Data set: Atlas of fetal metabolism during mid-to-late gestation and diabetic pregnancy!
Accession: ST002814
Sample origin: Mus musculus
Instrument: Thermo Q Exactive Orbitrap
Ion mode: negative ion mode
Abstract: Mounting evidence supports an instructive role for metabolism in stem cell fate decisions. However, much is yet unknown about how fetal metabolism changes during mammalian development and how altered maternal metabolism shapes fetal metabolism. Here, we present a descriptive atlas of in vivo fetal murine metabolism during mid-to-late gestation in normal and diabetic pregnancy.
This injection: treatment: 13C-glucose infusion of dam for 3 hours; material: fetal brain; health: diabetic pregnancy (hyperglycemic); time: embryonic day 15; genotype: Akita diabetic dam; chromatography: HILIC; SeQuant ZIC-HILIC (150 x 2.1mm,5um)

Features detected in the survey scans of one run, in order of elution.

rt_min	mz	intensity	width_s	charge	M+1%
4.12	296.0990	9.6e4	35	-	-
4.12	115.0191	9.5e4	29	-	-
4.12	291.9953	7.9e4	29	-	-
4.12	425.1188	6.2e4	22	-	-
4.12	454.1484	6.2e4	22	-	-
4.12	149.0546	5.0e4	35	-	-
4.12	118.0292	4.1e4	25	-	-
4.12	344.0886	3.3e4	22	-	-
4.12	182.9428	3.3e4	67	-	-
4.12	167.0525	3.1e4	82	-	-
4.12	165.0676	2.9e4	13	-	-
4.12	377.1409	2.9e4	170	-	-
4.12	286.0670	2.7e4	16	-	-
4.12	330.1297	2.6e4	25	-	-
4.12	119.0440	2.5e4	16	-	-
4.12	114.0229	2.5e4	13	-	-
4.12	361.1493	2.2e4	76	-	-
4.12	157.0604	2.1e4	105	-	-
4.12	148.0601	2.0e4	32	-	-
4.17	90.0495	2.2e5	26	-	-
4.17	90.0042	1.7e5	25	-	-
4.17	404.1297	1.5e5	22	1	26
4.17	223.0382	1.2e5	29	-	-
4.17	270.9747	1.2e5	32	-	-
4.17	206.0455	1.0e5	188	-	-
4.17	265.0434	8.8e4	29	-	-
4.17	435.0880	8.0e4	35	-	-
4.17	233.0828	7.9e4	22	-	-
4.17	462.1716	6.1e4	19	-	-
4.17	201.0564	6.1e4	29	-	-
4.17	279.0381	6.0e4	32	-	-
4.17	184.9327	5.8e4	48	-	-
4.17	333.0929	5.5e4	22	-	-
4.17	413.1665	4.7e4	19	-	-
4.17	269.9784	4.5e4	22	-	-
4.17	174.0394	4.4e4	44	-	-
4.17	185.0281	4.1e4	88	-	-
4.17	305.0357	3.9e4	22	-	-
4.17	425.0121	3.5e4	32	-	-
4.17	166.0298	3.0e4	167	-	-
4.17	249.1487	2.3e4	223	-	-
4.23	288.9852	2.4e5	29	-	-
4.23	182.9353	1.7e5	38	-	-
4.23	217.0343	1.6e5	29	-	-
4.23	92.0449	1.2e5	16	-	-
4.23	115.0021	1.1e5	38	-	-
4.23	145.0127	1.0e5	38	-	-
4.23	122.9661	7.5e4	155	-	-
4.23	258.9201	7.4e4	145	-	-
4.23	287.9890	6.4e4	25	-	-
4.23	239.0391	5.7e4	22	-	-
4.23	328.0442	5.2e4	32	-	-
4.23	273.9846	5.0e4	25	-	-
4.23	336.8975	4.1e4	117	-	-
4.23	154.9459	3.7e4	75	-	-
4.23	187.0127	3.4e4	25	-	-
4.23	188.0599	2.8e4	16	-	-
4.23	290.9915	2.8e4	25	-	-
4.23	236.0930	2.1e4	19	-	-
4.28	92.0363	2.5e5	29	-	-
4.28	182.9875	1.5e5	41	-	-
4.28	73.0280	9.1e4	86	-	-
4.28	92.0376	9.0e4	32	-	-
4.28	99.0072	5.2e4	60	-	-
4.28	278.0697	4.1e4	32	-	-
4.28	110.0345	3.4e4	41	-	-
4.28	481.1924	3.3e4	29	-	-
4.28	94.9891	2.6e4	51	-	-
4.28	386.1809	1.9e4	32	-	-
4.28	117.0368	1.9e4	41	-	-
4.33	89.0181	2.0e5	48	-	-
4.33	221.0111	1.8e5	29	-	-
4.33	157.0117	9.9e4	32	-	-
4.33	226.0823	8.8e4	32	-	-
4.33	339.0493	6.7e4	16	-	-
4.33	371.1118	6.2e4	16	-	-
4.33	222.0147	5.3e4	32	-	-
4.33	223.0181	4.2e4	22	-	-
4.33	174.0759	4.0e4	35	-	-
4.33	184.8949	3.9e4	85	-	-
4.33	379.0993	3.9e4	16	-	-
4.33	253.0854	3.4e4	276	-	-
4.33	166.9560	3.0e4	167	-	-
4.33	253.1185	2.3e4	22	-	-
4.38	298.0229	1.7e5	28	-	-
4.38	130.0692	1.2e5	44	-	-
4.38	79.9555	1.1e5	16	-	-
4.38	151.9944	1.1e5	19	-	-
4.38	151.9816	1.1e5	28	-	-
4.38	152.0500	9.0e4	13	-	-
4.38	398.0874	8.0e4	19	-	-
4.38	374.1557	7.0e4	19	-	-
4.38	217.0514	4.5e4	32	-	-
4.38	346.1180	3.8e4	25	-	-
4.38	399.0800	3.3e4	19	-	-
4.38	142.0858	2.0e4	41	-	-
4.38	129.9988	2.0e4	128	-	-
4.38	173.9563	1.8e4	66	-	-
4.44	342.0125	2.6e5	22	-	-
4.44	182.8964	1.3e5	32	-	-
